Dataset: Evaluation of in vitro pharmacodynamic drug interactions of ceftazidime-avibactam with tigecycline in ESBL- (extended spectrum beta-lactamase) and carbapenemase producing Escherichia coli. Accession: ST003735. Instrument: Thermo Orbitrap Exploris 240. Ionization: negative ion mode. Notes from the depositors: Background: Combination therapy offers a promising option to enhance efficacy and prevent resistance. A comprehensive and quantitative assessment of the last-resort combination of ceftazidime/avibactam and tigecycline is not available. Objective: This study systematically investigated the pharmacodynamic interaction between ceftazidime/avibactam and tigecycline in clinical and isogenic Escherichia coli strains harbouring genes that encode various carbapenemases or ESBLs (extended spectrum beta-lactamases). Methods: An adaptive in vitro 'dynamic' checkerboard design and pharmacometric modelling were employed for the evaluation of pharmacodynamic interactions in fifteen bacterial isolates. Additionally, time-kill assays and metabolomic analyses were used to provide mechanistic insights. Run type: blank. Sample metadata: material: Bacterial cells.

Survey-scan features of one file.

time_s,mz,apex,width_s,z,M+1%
53,253.1447,5.3e5,3,1,15
53,315.1815,4.3e5,3,-,-
53,242.1764,2.6e5,4,-,-
53,343.2130,2.5e5,3,-,-
53,269.1396,2.2e5,4,1,21
53,187.1342,1.4e5,3,-,-
53,301.1658,1.3e5,3,-,-
53,243.1603,9.9e4,3,-,-
53,227.1290,9.8e4,4,-,-
53,121.0296,9.7e4,45,-,-
53,169.1236,9.5e4,3,-,-
53,371.2444,8.7e4,3,-,-
53,229.1447,7.7e4,3,-,-
53,273.1345,7.5e4,6,-,-
53,287.1501,7.3e4,6,-,-
53,275.1502,7.0e4,2,-,-
53,221.8007,6.1e4,6,-,-
53,271.1552,5.8e4,6,-,-
53,155.1079,5.6e4,4,-,-
53,183.1029,5.5e4,4,-,-
53,285.2073,5.4e4,8,-,-
53,257.1759,5.2e4,3,-,-
53,335.2232,5.0e4,7,-,-
53,211.0978,4.8e4,3,-,-
53,324.1122,4.6e4,3,-,-
53,327.2180,4.2e4,6,-,-
53,231.1603,4.2e4,2,-,-
53,199.0978,4.1e4,4,-,-
53,341.1611,3.8e4,3,-,-
53,283.1552,3.8e4,3,-,-
53,243.1240,3.7e4,3,-,-
53,267.0910,3.7e4,6,-,-
53,225.7961,3.6e4,4,-,-
53,215.1654,3.5e4,4,-,-
53,143.1079,7.9e5,3,-,-
53,132.8680,6.9e5,9,-,-
53,134.8650,3.5e5,4,-,-
53,319.0079,2.8e5,3,-,-
53,241.0307,2.4e5,11,-,-
53,186.1137,2.4e5,4,-,-
